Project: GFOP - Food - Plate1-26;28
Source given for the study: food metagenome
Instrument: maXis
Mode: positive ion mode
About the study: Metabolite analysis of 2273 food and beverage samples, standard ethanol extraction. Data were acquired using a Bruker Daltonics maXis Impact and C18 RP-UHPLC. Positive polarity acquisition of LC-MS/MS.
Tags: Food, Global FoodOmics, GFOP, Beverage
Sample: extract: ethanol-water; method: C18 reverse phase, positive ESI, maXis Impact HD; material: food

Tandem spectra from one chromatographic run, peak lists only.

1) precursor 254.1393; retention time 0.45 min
153.0556 100
149.0601 53
125.0602 39
195.1130 28
93.0352 12
167.1207 10
136.0639 9
195.0650 8
91.0536 7
176.0718 7
120.0825 7
111.0404 6
110.0344 5
196.1141 5
154.0575 5

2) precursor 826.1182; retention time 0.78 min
622.0289 100
188.0707 26
623.0306 16
205.0975 14
189.0741 4
624.0314 2

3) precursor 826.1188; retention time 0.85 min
622.0295 100
188.0709 28
623.0317 17
205.0972 15
189.0746 4

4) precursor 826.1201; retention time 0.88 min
622.0287 100
188.0706 28
205.0970 14
623.0312 14
189.0746 4
206.0993 2
624.0351 2

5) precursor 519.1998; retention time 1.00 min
188.0709 100
205.0978 27
189.0746 12
146.0593 7
144.0826 6
206.1003 5
279.0632 5

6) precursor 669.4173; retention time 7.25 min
669.4164 100
622.0253 15

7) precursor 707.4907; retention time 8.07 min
707.4904 100
184.0738 22
185.0821 5

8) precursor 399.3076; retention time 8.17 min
399.3087 100
339.2182 14
357.2310 13
337.2048 10
331.2184 5
358.2358 3
184.0781 3
321.2071 3
163.0160 3

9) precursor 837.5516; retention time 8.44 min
577.5192 100
578.5219 50
184.0739 34
579.5264 11
782.5605 9
265.2502 7
239.2386 6
780.5516 6
146.9838 5
723.4893 5
262.0488 4
313.2777 3
599.4999 3
783.5679 3
81.0707 3
575.4961 3
834.5972 2
339.2821 2
580.5200 2
121.0995 2
247.2452 2
137.1354 2

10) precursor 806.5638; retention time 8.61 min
184.0735 100
146.9816 26
806.5665 19
623.5018 13
747.4948 11
625.5121 10
749.5044 9
601.5190 7
748.4938 7
624.5065 6
603.5327 5
626.5180 4
750.5121 4
185.0764 4
86.0969 3
602.5180 3
504.3385 2

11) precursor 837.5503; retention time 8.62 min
577.5191 100
578.5206 40
184.0723 33
782.5690 10
579.5261 9
146.9827 6
265.2533 5
239.2382 5
783.5743 4
780.5445 4
723.4865 4
109.1006 3
262.0475 2
575.4946 2

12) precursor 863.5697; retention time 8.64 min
603.5350 100
604.5390 49
283.0190 21
605.5419 13
265.2548 9
806.5623 6
860.5333 6
149.1316 4
184.0705 4
339.2862 4
808.5781 3
747.4894 3
606.5445 3
577.5175 3
135.1178 3
859.5224 3
340.2913 3
95.0859 2
146.9844 2
578.5224 2
266.2550 2

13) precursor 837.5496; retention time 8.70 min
577.5189 100
578.5208 43
184.0734 39
782.5626 8
579.5206 7
780.5562 5
146.9822 5
265.2521 4
313.2738 4
239.2426 3
97.1017 3
723.4916 3
575.5010 3
724.4998 3
262.0500 2
339.2892 2

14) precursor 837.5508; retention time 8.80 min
577.5185 100
184.0735 46
578.5201 41
782.5676 8
579.5290 6
146.9819 5
239.2333 5
723.4887 5
265.2519 5
313.2767 4
262.0511 4
655.5732 4
185.0756 3
783.5641 3
123.1167 3
780.5467 2
247.2398 2
240.2422 2
599.5031 2
781.5500 2
721.4810 2
135.1160 2

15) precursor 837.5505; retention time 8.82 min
577.5182 100
184.0731 49
578.5225 42
579.5279 10
782.5684 7
265.2520 5
313.2730 5
262.0508 4
723.4834 4
783.5630 4
185.0757 4
576.5051 3
95.0861 3
146.9831 3
575.5038 3
239.2369 2
111.1197 2
580.5268 2
780.5430 2
655.5581 2

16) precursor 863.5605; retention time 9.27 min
603.5352 100
604.5366 50
605.5416 13
283.0183 10
184.0744 7
339.2905 6
265.2516 6
247.2435 3
808.5788 3
606.5429 3
262.0504 2
284.0013 2
749.5098 2
806.5728 2
577.5142 2
809.5850 2
266.2574 2

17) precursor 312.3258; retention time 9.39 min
312.3256 100
88.0766 12

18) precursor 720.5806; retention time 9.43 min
184.0732 100
577.5165 21
282.2782 12
308.2969 8
576.5084 7
578.5240 7
185.0758 7
720.5900 7
579.5324 4
283.2856 4
124.9994 4
580.5378 3
313.2714 2

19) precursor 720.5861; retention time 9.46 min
184.0741 100
577.5175 15
282.2791 11
308.2963 8
720.5884 6
579.5361 5
185.0762 5
578.5248 5
283.2843 3
576.5106 2
580.5381 2
603.5445 2
309.3017 2

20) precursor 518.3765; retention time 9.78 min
361.1927 100
417.2547 52
362.1945 31
305.1298 26
473.3175 24
418.2559 16
306.1364 7
249.0657 7
474.3238 6
515.5471 4

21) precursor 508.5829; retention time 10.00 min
508.5813 100
506.5654 6

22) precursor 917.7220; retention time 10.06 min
917.7211 100
915.7041 7
319.2254 6
637.4786 5
914.7084 4
599.4954 4
913.7477 4
600.5131 4
597.4766 4
598.4933 4
635.4644 3
184.0728 3
601.5264 3
640.4982 2
639.5042 2
638.4768 2
621.4881 2
261.2207 2
603.5319 2
494.5715 1
605.5516 1
262.2217 1

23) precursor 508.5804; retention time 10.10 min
508.5845 100
506.5541 2

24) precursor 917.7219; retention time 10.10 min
917.7211 100
915.7067 8
637.4861 8
319.2216 7
600.5103 5
599.4969 4
305.9760 4
913.7375 4
184.0728 3
914.7164 3
639.5049 3
635.4576 3
597.4768 3
601.5155 3
261.2242 2
596.4755 2
913.6768 2
877.7238 2
319.1867 2
621.4947 2
598.4932 2
661.6204 2

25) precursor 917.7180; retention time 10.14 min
917.7215 100
915.7098 9
637.4801 7
319.2246 5
599.5053 4
635.4690 4
639.4960 4
184.0725 4
914.7160 4
600.5134 4
636.4667 3
638.4880 3
598.4865 3
305.9816 2
601.5118 2
879.7356 2
595.4741 2
602.5119 2
597.4862 2
913.7402 2
109.1022 2
243.2109 2

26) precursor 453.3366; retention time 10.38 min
187.0367 100
188.0403 15
453.3315 15
205.0551 5

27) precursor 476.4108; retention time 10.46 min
167.0710 100
431.3512 73
432.3553 41
193.0874 26
207.1001 21
165.0561 19
179.0705 15
151.0775 15
221.1145 14
165.0962 13
203.1035 11
235.1333 10
413.3362 10
189.0884 10
168.0746 9
137.0613 8
179.1060 7
403.3603 7

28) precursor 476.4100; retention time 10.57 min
167.0704 100
431.3506 67
151.0764 24
432.3577 18
193.0859 17
165.0562 16
207.1014 15
137.0610 10
165.0918 10
168.0722 7
179.1056 7
179.0714 6
189.0897 6
177.0902 6
413.3407 6
217.1258 5
221.1163 5
195.1030 4
191.1049 4
163.0740 4
181.0871 4
152.0778 4

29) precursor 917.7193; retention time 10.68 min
917.7224 100
915.7081 15
635.4665 7
319.2260 7
639.4953 7
600.5045 4
637.4736 3
305.9779 3
621.4824 3
640.5103 2
601.5156 2
320.2324 2
599.5001 2
597.4885 2
877.7264 2
317.2102 2
335.2626 2
913.7275 2
914.7523 2
914.6986 1
615.4925 1
262.2262 1

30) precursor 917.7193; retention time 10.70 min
917.7227 100
915.7076 16
319.2227 10
639.4951 7
600.5043 6
599.5099 4
635.4594 3
914.7178 3
640.4926 3
621.4877 3
317.2104 3
305.9791 3
637.4836 2
601.5038 2
913.7227 2
636.4742 2
877.7319 2
878.7241 2
622.4904 2
596.4709 1
879.7427 1
261.2223 1
